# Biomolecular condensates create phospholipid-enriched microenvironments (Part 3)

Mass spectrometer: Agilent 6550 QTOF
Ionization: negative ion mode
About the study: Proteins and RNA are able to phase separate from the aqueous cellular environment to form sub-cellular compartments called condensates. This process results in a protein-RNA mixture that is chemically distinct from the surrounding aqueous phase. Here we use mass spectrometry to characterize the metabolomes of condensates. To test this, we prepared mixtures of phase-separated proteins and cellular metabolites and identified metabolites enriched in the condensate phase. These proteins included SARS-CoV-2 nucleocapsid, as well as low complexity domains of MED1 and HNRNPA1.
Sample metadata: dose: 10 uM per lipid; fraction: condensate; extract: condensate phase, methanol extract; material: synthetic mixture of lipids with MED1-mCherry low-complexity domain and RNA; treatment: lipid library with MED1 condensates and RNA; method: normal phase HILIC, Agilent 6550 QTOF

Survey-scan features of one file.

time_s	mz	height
1380	381.977	1.9e4
1380	419.174	1.6e4
1380	667.831	1.4e4
1381	441.873	4.6e4
1381	408.937	3.8e4
1381	406.902	2.0e4
1382	316.944	5.4e4
1382	311.902	1.8e4
1383	365.930	2.6e4
1385	602.869	2.6e4
1386	274.934	2.6e4
1386	407.940	1.9e4
1387	396.919	3.4e4
1388	601.871	2.0e4
1389	198.955	3.5e4
1389	500.887	1.7e4
1390	320.118	3.0e4
1390	285.987	2.9e4
1390	303.929	2.2e4
1391	315.948	2.7e4
1394	405.158	4.2e4
1395	419.173	1.7e4
1397	313.055	2.2e4
1397	486.053	1.9e4
1397	275.165	1.8e4
1398	505.060	5.6e4
1403	121.031	1.8e4
1405	303.189	2.7e4
1413	215.067	3.8e4
1416	261.109	3.0e4
1417	233.080	3.8e4
1418	303.193	2.7e4
1424	308.107	3.8e4
1426	387.024	2.6e4
1426	76.970	1.8e4
1429	127.077	1.8e4
1435	212.971	3.8e4
1438	123.012	1.9e4
1439	303.184	2.3e4
1442	76.970	1.7e4
1444	145.039	2.5e4
1446	226.988	1.7e4
1446	261.073	1.6e4
1447	127.077	2.0e4
1453	338.897	1.4e4
1461	262.068	2.5e4
1461	137.992	1.9e4
1461	265.144	1.4e4
1462	247.094	3.7e4
1471	172.070	1.6e4
1473	289.265	1.8e4
1483	373.009	3.8e4
1486	289.261	1.7e4
1492	172.070	1.8e4
1493	162.983	1.4e4
1500	153.056	1.3e4
1506	335.047	2.7e4
1506	167.019	1.5e4
1508	200.989	1.2e4
1509	391.007	1.5e4
1511	152.007	2.0e4
1511	349.062	1.9e4
1515	123.012	1.1e4
1519	61.988	5.0e4
1519	193.016	1.2e4
1520	300.985	1.0e4
1523	405.024	2.6e4
1525	313.065	4.3e4
1525	145.041	9.1e3
1525	192.021	8.4e3
1526	178.003	1.6e4
1530	179.000	3.4e4
1530	406.026	7.7e3
1530	157.089	6.8e3
1530	312.969	6.1e3
1530	136.992	5.8e3
1531	163.988	1.9e4
1531	182.965	7.1e3
1532	341.007	1.1e4
1532	159.939	8.1e3
1532	343.003	5.5e3
1534	160.936	3.0e4
1534	251.007	7.8e3
1534	224.008	7.5e3
1534	225.003	7.1e3
1534	304.115	5.1e3
1535	252.998	2.1e4
1535	296.009	2.0e4
1535	297.006	1.9e4
1535	252.003	1.8e4
1535	190.020	1.3e4
1535	340.008	1.2e4
1535	354.031	1.2e4
1535	295.012	1.1e4
1535	235.024	9.3e3
1535	339.017	7.7e3
1535	353.032	7.3e3
1535	209.992	6.4e3
1535	269.004	5.9e3
1535	449.165	5.8e3
1535	356.172	5.3e3
1535	405.159	5.0e3
1535	285.010	4.6e3
1535	294.015	4.0e3
1536	164.984	3.5e4
1536	103.004	3.0e4
1536	208.992	2.3e4
1536	207.995	1.7e4
1536	191.018	1.6e4
1536	307.043	1.0e4
1536	210.988	7.3e3
1536	283.264	4.8e3
1536	304.052	4.7e3
1537	263.035	5.3e4
1537	310.024	3.3e4
1537	311.021	2.6e4
1537	260.045	1.7e4
1537	148.028	1.7e4
1537	307.040	1.0e4
1537	234.026	9.7e3
1537	320.118	9.2e3
1537	257.139	8.6e3
1537	189.023	7.7e3
1537	268.014	7.3e3
1537	118.035	7.1e3
1537	463.181	6.8e3
1537	150.025	6.8e3
1537	187.062	6.1e3
1537	391.172	6.0e3
1537	166.982	5.9e3
1537	326.028	5.1e3
1537	321.000	5.0e3
1537	75.009	4.6e3
1538	261.042	4.8e4
1538	131.014	2.3e4
1538	149.025	2.2e4
1538	309.027	1.8e4
1538	129.020	1.1e4
1538	355.026	8.7e3
1538	177.012	7.4e3
1538	147.031	6.1e3
1538	176.022	5.7e3
1538	143.034	5.3e3
1538	139.998	4.7e3
1538	243.990	3.7e3
1539	266.017	3.1e4
1539	216.038	2.1e4
1539	222.010	1.8e4
1539	195.027	1.3e4
1539	194.031	1.1e4
1539	158.941	9.5e3
1539	133.011	6.1e3
1539	172.029	5.9e3
1539	238.034	4.1e3
1539	169.050	3.9e3
1540	267.014	3.4e4
1540	223.011	2.2e4
1540	175.021	2.0e4
1540	174.025	1.8e4
1540	265.024	1.3e4
1540	173.027	1.2e4
1540	236.040	8.2e3
1540	345.150	6.3e3
1540	281.035	4.2e3
1541	193.031	2.1e4
1541	233.045	2.0e4
1541	130.017	1.6e4
1541	236.062	1.0e4
1541	115.004	5.0e3
1541	132.014	4.5e3
1542	232.048	1.7e4
1542	42.002	1.5e4
1542	340.002	1.3e4
1542	191.035	7.5e3
1542	253.106	6.2e3
1542	231.051	6.1e3
1543	237.058	2.0e4
1543	192.033	1.4e4
1543	221.025	1.2e4
1543	127.002	1.0e4
1543	159.066	9.0e3
1543	145.050	8.4e3
1543	429.211	6.9e3
1543	235.041	6.4e3
1543	264.036	6.2e3
1543	87.009	4.7e3
1544	151.022	1.2e4
1544	347.167	4.9e3
1544	188.023	3.7e3
1545	251.093	3.7e4
1545	415.195	2.2e4
1545	220.031	1.4e4
1545	162.043	6.9e3
1545	197.021	3.2e3
1546	107.020	4.5e3
1548	981.017	4.4e3
1549	200.174	4.1e3
1551	214.999	7.5e3
1551	390.036	6.5e3
1552	436.978	1.1e4
